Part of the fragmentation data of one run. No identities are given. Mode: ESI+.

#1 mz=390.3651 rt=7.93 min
above 10% of base peak: [125.092 / 129.914 / 135.043 / 139.075 / 167.067 / 175.086 / 177.103 / 220.932 / 225.038 / 289.210 / 293.208 / 319.295 / 328.268 / 338.118 / 370.698 / 375.298 / 378.202 / 388.204]

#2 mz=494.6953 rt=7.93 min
above 10% of base peak: [98.973 / 144.982 / 164.149 / 166.079 / 181.052 / 187.096 / 222.075 / 244.086 / 262.104 / 288.917 / 293.214 / 359.162 / 394.261 / 460.251 / 464.187 / 473.237 / 478.759 / 486.777]

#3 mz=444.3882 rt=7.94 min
above 10% of base peak: [133.106 / 139.987 / 160.043 / 170.995 / 179.113 / 206.077 / 209.099 / 214.039 / 215.024 / 230.056 / 231.070 / 232.053 / 247.878 / 279.202 / 322.694 / 347.186 / 442.246 / 442.297]

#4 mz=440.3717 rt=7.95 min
above 10% of base peak: [115.013 / 150.092 / 157.041 / 164.111 / 177.054 / 182.074 / 183.058 / 184.067 / 185.033 / 194.079 / 213.029 / 230.058 / 406.250 / 407.255 / 408.248 / 437.279 / 438.245 / 438.295]

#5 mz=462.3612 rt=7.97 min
above 10% of base peak: [460.258]
below 10%: [91.058 / 107.048 / 157.855 / 159.118 / 160.080 / 178.177 / 247.133 / 255.106 / 349.209 / 365.906 / 396.243 / 401.161 / 428.280 / 434.281 / 443.266 / 459.172 / 459.244]

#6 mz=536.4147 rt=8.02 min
above 10% of base peak: [98.106 / 138.054 / 237.114 / 244.136 / 249.107 / 278.206 / 279.214 / 281.053 / 294.111 / 300.193 / 313.270 / 434.307 / 441.280 / 465.328 / 472.253 / 486.316 / 512.720 / 534.365]

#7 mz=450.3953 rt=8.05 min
above 10% of base peak: [145.064 / 146.063 / 176.106 / 202.082 / 212.084 / 418.252 / 419.253 / 420.249 / 421.254]
below 10%: [111.121 / 164.108 / 181.040 / 210.108 / 213.087 / 214.080 / 238.221 / 353.266 / 448.262]

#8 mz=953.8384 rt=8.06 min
above 10% of base peak: [488.290 / 489.297 / 490.285 / 491.295 / 494.298]
below 10%: [151.077 / 226.951 / 466.256 / 474.263 / 474.294 / 488.354 / 494.237 / 495.302 / 504.271 / 510.277 / 860.214 / 951.591 / 952.070]

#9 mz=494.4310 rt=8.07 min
above 10% of base peak: [415.237 / 448.260 / 491.292 / 492.294]

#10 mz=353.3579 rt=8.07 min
above 10% of base peak: [105.003 / 121.105 / 149.098 / 177.126 / 180.089 / 198.177 / 223.034 / 247.104 / 249.145 / 250.145 / 257.135 / 280.264 / 284.114 / 333.239 / 337.178 / 349.265 / 351.176 / 351.252]

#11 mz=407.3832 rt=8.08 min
above 10% of base peak: [105.070 / 134.053 / 147.081 / 157.121 / 185.092 / 188.071 / 189.162 / 204.057 / 224.916 / 261.148 / 268.965 / 280.177 / 293.211 / 306.210 / 307.220 / 380.682 / 385.238 / 405.255]

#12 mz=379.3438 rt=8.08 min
above 10% of base peak: [151.109 / 194.095 / 209.114 / 210.118 / 221.114 / 223.130 / 240.145 / 241.138 / 241.174 / 247.130 / 265.137 / 313.094 / 317.723 / 327.242 / 333.245 / 342.169 / 360.698 / 377.262]

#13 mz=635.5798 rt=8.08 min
above 10% of base peak: [279.193 / 289.181 / 305.209 / 307.223 / 308.225 / 333.160 / 351.254 / 362.924 / 384.192 / 430.916 / 502.200 / 561.248 / 589.372 / 593.274 / 602.481 / 621.275 / 633.405]
below 10%: [461.297]

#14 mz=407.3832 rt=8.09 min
above 10% of base peak: [95.083 / 137.055 / 183.054 / 190.236 / 236.165 / 267.173 / 289.895 / 307.223 / 308.225 / 327.259 / 327.879 / 340.743 / 361.258 / 367.746 / 369.195 / 388.283 / 389.291 / 405.242]

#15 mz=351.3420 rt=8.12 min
above 10% of base peak: [177.124 / 178.126 / 180.110 / 181.118 / 195.099 / 209.114 / 221.118 / 223.128 / 249.146 / 291.238 / 294.270 / 306.251 / 310.278 / 311.729 / 328.697 / 333.238 / 349.183 / 349.267]

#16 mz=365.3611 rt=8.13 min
above 10% of base peak: [147.064 / 155.107 / 177.869 / 207.104 / 227.955 / 235.139 / 273.118 / 286.304 / 299.073 / 313.133 / 318.202 / 319.250 / 327.223 / 329.224 / 332.190 / 362.693 / 363.156 / 363.322]

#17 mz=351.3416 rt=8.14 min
above 10% of base peak: [177.124 / 221.114 / 333.239]
below 10%: [180.110 / 195.096 / 195.135 / 209.115 / 222.118 / 249.144 / 280.254 / 293.247 / 334.239 / 349.181 / 349.265]

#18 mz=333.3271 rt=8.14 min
above 10% of base peak: [109.000 / 131.086 / 215.059 / 228.084 / 239.228 / 246.120 / 248.900 / 253.121 / 281.147 / 287.198 / 292.145 / 300.206 / 313.275 / 314.278 / 330.145 / 330.905 / 331.221 / 331.259]

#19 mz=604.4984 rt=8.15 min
above 10% of base peak: [162.088 / 293.207 / 305.146 / 330.165 / 336.251 / 354.269 / 417.675 / 472.739 / 475.207 / 549.244 / 550.250 / 559.227 / 568.360 / 569.365 / 570.369 / 588.251 / 601.367 / 601.403]

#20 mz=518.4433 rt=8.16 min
above 10% of base peak: [121.103 / 151.146 / 190.078 / 199.144 / 223.992 / 240.117 / 280.114 / 311.919 / 322.343 / 326.134 / 331.223 / 360.660 / 451.326 / 458.272 / 458.303 / 485.245 / 487.342 / 516.322]

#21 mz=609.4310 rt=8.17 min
above 10% of base peak: [307.223 / 476.223 / 477.228 / 485.230 / 486.200 / 503.240 / 515.245 / 531.238 / 532.244 / 549.240 / 550.257 / 559.233 / 560.238 / 563.266 / 591.258 / 606.336 / 607.343 / 607.398]

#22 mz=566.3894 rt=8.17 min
above 10% of base peak: [95.087 / 147.040 / 207.179 / 220.096 / 224.197 / 235.182 / 269.151 / 293.208 / 294.205 / 307.228 / 380.290 / 392.300 / 523.267 / 563.262 / 563.372 / 563.779 / 564.395 / 566.393]

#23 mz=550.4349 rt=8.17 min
above 10% of base peak: [97.096 / 135.080 / 148.080 / 150.088 / 202.078 / 213.080 / 232.911 / 278.212 / 296.241 / 306.186 / 313.295 / 386.268 / 408.249 / 465.212 / 471.257 / 510.335 / 520.326 / 550.428]

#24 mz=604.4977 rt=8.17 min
above 10% of base peak: [167.073 / 213.158 / 229.152 / 293.219 / 307.225 / 334.253 / 421.699 / 445.256 / 475.209 / 505.257 / 549.253 / 550.250 / 559.239 / 563.262 / 568.362 / 569.367 / 577.243 / 602.379]

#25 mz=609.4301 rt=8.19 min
above 10% of base peak: [476.217 / 477.231 / 485.234 / 500.218 / 503.242 / 504.270 / 518.216 / 521.251 / 531.242 / 549.257 / 550.255 / 551.260 / 559.231 / 563.269 / 577.264 / 591.267 / 606.434 / 607.383]

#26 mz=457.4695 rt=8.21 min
above 10% of base peak: [179.148 / 197.153 / 203.160 / 254.138 / 259.896 / 307.211 / 310.680 / 329.141 / 365.681 / 389.786 / 412.232 / 421.739 / 426.277 / 428.275 / 440.307 / 454.519 / 455.239 / 455.294]

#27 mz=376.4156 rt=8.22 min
above 10% of base peak: [128.938 / 163.151 / 219.108 / 221.109 / 237.105 / 241.140 / 244.839 / 299.886 / 307.224 / 322.668 / 339.158 / 348.198 / 352.123 / 359.245 / 374.233 / 374.297 / 374.335 / 376.420]

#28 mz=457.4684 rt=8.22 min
above 10% of base peak: [147.079 / 152.114 / 179.142 / 184.079 / 195.116 / 195.174 / 222.185 / 239.199 / 243.139 / 280.127 / 287.147 / 341.132 / 356.204 / 376.316 / 400.273 / 401.719 / 426.270 / 455.315]

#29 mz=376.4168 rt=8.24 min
above 10% of base peak: [155.100 / 164.067 / 191.148 / 209.106 / 226.946 / 241.137 / 267.078 / 295.184 / 310.175 / 330.214 / 336.273 / 336.689 / 337.160 / 339.656 / 346.200 / 353.686 / 358.698 / 374.317]

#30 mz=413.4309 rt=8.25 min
above 10% of base peak: [98.973 / 142.164 / 143.088 / 144.078 / 146.096 / 170.153 / 189.058 / 230.132 / 259.149 / 272.096 / 315.132 / 333.245 / 338.861 / 367.021 / 368.280 / 380.267 / 391.244 / 410.263]

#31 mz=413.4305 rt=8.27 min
above 10% of base peak: [105.068 / 147.061 / 221.133 / 225.190 / 294.070 / 326.249 / 333.236 / 339.242 / 343.255 / 366.972 / 376.315 / 377.319 / 388.937 / 390.272 / 404.243 / 411.000 / 411.301 / 411.400]

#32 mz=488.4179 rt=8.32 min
above 10% of base peak: [146.093 / 171.065 / 176.079 / 215.179 / 236.089 / 247.273 / 279.135 / 323.119 / 330.662 / 345.197 / 366.842 / 407.012 / 421.290 / 424.182 / 425.338 / 448.949 / 485.334 / 486.289]

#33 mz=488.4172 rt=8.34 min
above 10% of base peak: [163.037 / 230.156 / 276.142 / 294.139 / 359.679 / 369.328 / 391.225 / 402.334 / 421.293 / 422.292 / 441.715 / 453.342 / 461.216 / 467.764 / 485.308 / 485.802 / 486.278 / 486.318]

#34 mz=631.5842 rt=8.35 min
above 10% of base peak: [171.083 / 184.100 / 193.087 / 225.124 / 242.934 / 256.223 / 275.154 / 303.227 / 363.918 / 367.136 / 486.728 / 519.296 / 531.315 / 546.332 / 591.436 / 611.255 / 611.516 / 629.315]

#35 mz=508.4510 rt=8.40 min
above 10% of base peak: [380.335 / 508.448]
below 10%: [123.076 / 188.142 / 192.137 / 193.157 / 204.113 / 224.261 / 321.292 / 356.286 / 367.293 / 396.354 / 397.429 / 451.397 / 453.806 / 462.329 / 496.838 / 505.557]

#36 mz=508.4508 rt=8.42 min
above 10% of base peak: [134.047 / 143.146 / 165.172 / 207.258 / 224.177 / 268.276 / 270.308 / 288.202 / 340.237 / 349.346 / 381.052 / 404.915 / 429.994 / 438.512 / 450.496 / 478.477 / 494.561 / 505.525]

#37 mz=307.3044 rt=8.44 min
above 10% of base peak: [305.237 / 305.287 / 307.304]
below 10%: [91.076 / 108.116 / 109.128 / 172.142 / 175.988 / 207.167 / 245.289 / 246.222 / 250.172 / 257.263 / 263.318 / 265.210 / 273.263 / 275.229 / 299.320]

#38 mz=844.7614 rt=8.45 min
above 10% of base peak: [154.138 / 203.091 / 227.011 / 291.236 / 307.252 / 408.847 / 472.377 / 549.442 / 573.360 / 621.558 / 825.605 / 826.726 / 842.729 / 844.760]
below 10%: [121.133 / 313.357 / 325.088 / 796.640]

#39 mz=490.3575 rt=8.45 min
above 10% of base peak: [288.997 / 421.402 / 422.399 / 488.356 / 488.420 / 490.354]
below 10%: [145.106 / 203.094 / 209.171 / 238.972 / 257.949 / 297.213 / 420.410 / 428.447 / 433.247 / 460.858 / 476.470 / 487.426]

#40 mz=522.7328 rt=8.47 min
above 10% of base peak: [173.138 / 180.111 / 188.099 / 215.089 / 235.209 / 320.863 / 356.768 / 356.915 / 360.196 / 362.693 / 406.038 / 417.220 / 448.211 / 480.991 / 486.277 / 500.232 / 501.242 / 520.576]

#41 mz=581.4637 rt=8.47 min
above 10% of base peak: [159.123 / 164.144 / 195.102 / 323.221 / 350.166 / 364.264 / 407.218 / 421.234 / 465.225 / 466.229 / 476.250 / 479.244 / 489.018 / 508.280 / 509.291 / 522.344 / 578.463 / 579.382]

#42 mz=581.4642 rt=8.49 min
above 10% of base peak: [238.232 / 323.283 / 421.329 / 422.330 / 435.348 / 436.350 / 465.325 / 466.329 / 478.361 / 479.344 / 480.356 / 493.356 / 494.130 / 508.393 / 509.395 / 552.384 / 578.534 / 579.489]

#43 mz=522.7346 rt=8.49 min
above 10% of base peak: [144.073 / 165.062 / 183.058 / 187.185 / 190.125 / 215.130 / 251.137 / 267.214 / 279.308 / 336.275 / 342.301 / 414.347 / 474.291 / 507.485 / 519.933 / 520.403 / 520.445 / 520.686]

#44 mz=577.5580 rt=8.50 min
above 10% of base peak: [201.124 / 259.204 / 292.984 / 308.288 / 312.327 / 344.658 / 344.772 / 375.312 / 421.331 / 422.329 / 465.320 / 479.339 / 493.352 / 508.388 / 509.390 / 521.401 / 552.390 / 559.410]

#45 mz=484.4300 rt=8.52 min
above 10% of base peak: [109.111 / 180.174 / 221.033 / 221.277 / 272.206 / 289.030 / 297.825 / 327.331 / 346.247 / 390.887 / 396.471 / 418.512 / 419.054 / 448.251 / 463.368 / 467.516 / 481.454 / 481.516]

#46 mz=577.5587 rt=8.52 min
above 10% of base peak: [92.058 / 105.115 / 147.103 / 198.177 / 247.244 / 251.316 / 291.322 / 297.300 / 321.339 / 343.299 / 357.002 / 385.277 / 421.421 / 476.454 / 509.502 / 514.016 / 553.557 / 575.609]

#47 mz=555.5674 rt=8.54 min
above 10% of base peak: [205.060 / 223.188 / 256.278 / 275.203 / 284.151 / 285.243 / 296.719 / 310.287 / 310.385 / 329.208 / 338.358 / 390.352 / 402.324 / 448.370 / 512.581 / 538.370 / 541.580 / 553.435]

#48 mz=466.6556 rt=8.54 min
above 10% of base peak: [99.080 / 145.089 / 163.108 / 172.170 / 180.139 / 183.093 / 212.170 / 229.185 / 256.262 / 289.236 / 323.220 / 332.244 / 418.386 / 419.387 / 431.354 / 434.370 / 446.266 / 450.412]

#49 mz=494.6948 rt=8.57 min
above 10% of base peak: [135.117 / 158.092 / 208.015 / 220.925 / 228.953 / 242.280 / 258.112 / 283.186 / 288.919 / 295.224 / 362.260 / 416.277 / 425.283 / 451.165 / 453.238 / 459.789 / 479.370 / 492.360]

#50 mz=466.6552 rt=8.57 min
above 10% of base peak: [119.079 / 146.098 / 152.072 / 180.098 / 183.057 / 235.203 / 242.280 / 334.210 / 336.086 / 338.348 / 346.966 / 355.179 / 388.274 / 397.673 / 432.223 / 435.282 / 464.263 / 464.318]

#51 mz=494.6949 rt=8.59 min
above 10% of base peak: [149.056 / 153.096 / 169.069 / 194.075 / 202.100 / 226.950 / 239.088 / 270.311 / 270.337 / 271.319 / 302.354 / 324.658 / 418.248 / 435.057 / 435.177 / 491.281 / 492.270 / 492.550]

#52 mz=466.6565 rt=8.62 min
above 10% of base peak: [109.062 / 119.080 / 147.079 / 184.076 / 242.280 / 255.176 / 261.103 / 294.142 / 295.122 / 307.123 / 322.211 / 323.155 / 342.184 / 348.184 / 368.235 / 398.300 / 431.963 / 464.277]

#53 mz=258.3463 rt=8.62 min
above 10% of base peak: [110.102 / 119.084 / 125.094 / 189.159 / 200.109 / 213.085 / 219.022 / 219.101 / 221.124 / 226.180 / 231.135 / 240.268 / 243.052 / 248.157 / 250.141 / 256.131 / 256.267 / 256.300]

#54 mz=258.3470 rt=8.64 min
above 10% of base peak: [97.100 / 117.091 / 163.029 / 163.146 / 164.093 / 165.163 / 173.093 / 189.162 / 190.156 / 195.144 / 196.099 / 199.133 / 207.167 / 219.101 / 227.150 / 239.209 / 243.186 / 256.266]

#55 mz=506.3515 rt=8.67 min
above 10% of base peak: [113.101 / 133.099 / 185.101 / 243.092 / 308.233 / 313.122 / 362.261 / 389.856 / 390.359 / 398.281 / 400.010 / 403.172 / 433.146 / 467.158 / 498.813 / 503.249 / 504.259 / 504.394]

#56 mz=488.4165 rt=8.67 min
above 10% of base peak: [123.111 / 163.075 / 165.009 / 182.036 / 191.104 / 235.206 / 236.888 / 254.122 / 279.152 / 422.246 / 429.184 / 438.705 / 454.208 / 456.209 / 457.211 / 485.864 / 486.267 / 486.315]

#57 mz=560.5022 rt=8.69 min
above 10% of base peak: [174.005 / 193.114 / 288.918 / 290.139 / 306.210 / 309.240 / 415.766 / 426.344 / 430.714 / 492.257 / 500.330 / 501.337 / 520.235 / 541.881 / 557.304 / 558.295 / 558.358 / 558.560]

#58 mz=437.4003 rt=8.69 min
above 10% of base peak: [107.085 / 145.090 / 171.135 / 184.066 / 200.074 / 231.095 / 237.178 / 261.846 / 268.267 / 307.235 / 327.216 / 346.207 / 382.217 / 388.306 / 406.245 / 406.326 / 420.730 / 435.304]

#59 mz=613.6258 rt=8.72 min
above 10% of base peak: [250.094 / 251.064 / 304.229 / 360.192 / 400.711 / 446.225 / 447.239 / 483.183 / 497.866 / 523.093 / 548.865 / 549.252 / 550.395 / 558.474 / 560.213 / 596.494 / 611.352 / 611.431]

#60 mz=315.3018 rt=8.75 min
above 10% of base peak: [111.043 / 121.103 / 143.138 / 189.159 / 206.083 / 217.195 / 235.201 / 263.259 / 267.235 / 281.204 / 282.253 / 284.198 / 285.074 / 299.211 / 306.082 / 308.667 / 313.143 / 313.213]

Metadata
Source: Cyanobacteria
Instrument: maXis
Preparation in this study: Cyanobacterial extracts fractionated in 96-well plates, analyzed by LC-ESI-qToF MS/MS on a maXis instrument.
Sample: method: LC-ESI-qToF MS/MS, maXis
Data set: Cyanobacteria
